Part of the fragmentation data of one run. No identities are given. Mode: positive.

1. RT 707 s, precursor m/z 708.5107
m=439.1981;h=10
m=495.2665;h=64
m=496.2717;h=22
m=551.3307;h=86
m=552.3316;h=29
m=553.3438;h=11
m=607.3928;h=99
m=608.3978;h=38
m=663.4557;h=100
m=664.4558;h=44

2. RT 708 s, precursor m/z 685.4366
m=685.4360;h=100

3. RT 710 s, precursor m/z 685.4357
m=685.4364;h=100

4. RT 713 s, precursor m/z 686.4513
m=417.2500;h=2
m=475.2873;h=2
m=591.3677;h=2
m=670.7880;h=5
m=671.1105;h=6
m=671.4499;h=4
m=671.7946;h=2
m=683.4337;h=4
m=684.4337;h=2
m=686.4509;h=100

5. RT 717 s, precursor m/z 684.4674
m=186.1224;h=7
m=496.3321;h=8
m=559.5155;h=8
m=615.4992;h=100
m=616.4981;h=52
m=617.5131;h=9
m=649.4144;h=6
m=670.7784;h=12
m=671.1189;h=14

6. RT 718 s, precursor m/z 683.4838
m=380.2436;h=3
m=438.2851;h=2
m=467.3065;h=3
m=496.3351;h=2
m=505.3282;h=2
m=615.4973;h=100
m=616.4993;h=40
m=617.4974;h=7
m=670.7962;h=2
m=671.1149;h=3

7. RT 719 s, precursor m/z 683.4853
m=90.9767;h=3
m=325.2060;h=2
m=615.3123;h=1
m=615.4968;h=100
m=616.5001;h=49
m=617.5009;h=11

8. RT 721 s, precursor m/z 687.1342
m=380.2461;h=2
m=525.8577;h=2
m=615.4976;h=11
m=616.4415;h=2
m=616.5021;h=13
m=617.5099;h=3
m=671.4503;h=2
m=679.4638;h=2
m=685.4396;h=5
m=687.1363;h=100

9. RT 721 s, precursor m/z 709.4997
m=90.9764;h=3
m=325.2243;h=2
m=641.5131;h=100
m=642.4313;h=3
m=642.5146;h=48
m=643.5167;h=9
m=644.5242;h=2
m=705.8027;h=4
m=706.1432;h=3
m=706.4707;h=2

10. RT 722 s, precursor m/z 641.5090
m=639.4010;h=5
m=641.5119;h=100

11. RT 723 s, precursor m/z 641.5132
m=639.4047;h=9
m=641.5109;h=100

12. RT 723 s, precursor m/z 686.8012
m=409.2657;h=4
m=447.2856;h=3
m=616.5084;h=3
m=683.4245;h=3
m=683.9449;h=2
m=686.7987;h=100

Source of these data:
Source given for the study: food metagenome
Acquired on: maXis
Material: food
Method: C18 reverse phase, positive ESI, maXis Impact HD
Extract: ethanol-water
Dataset: GFOP - Food - Plate1-26;28
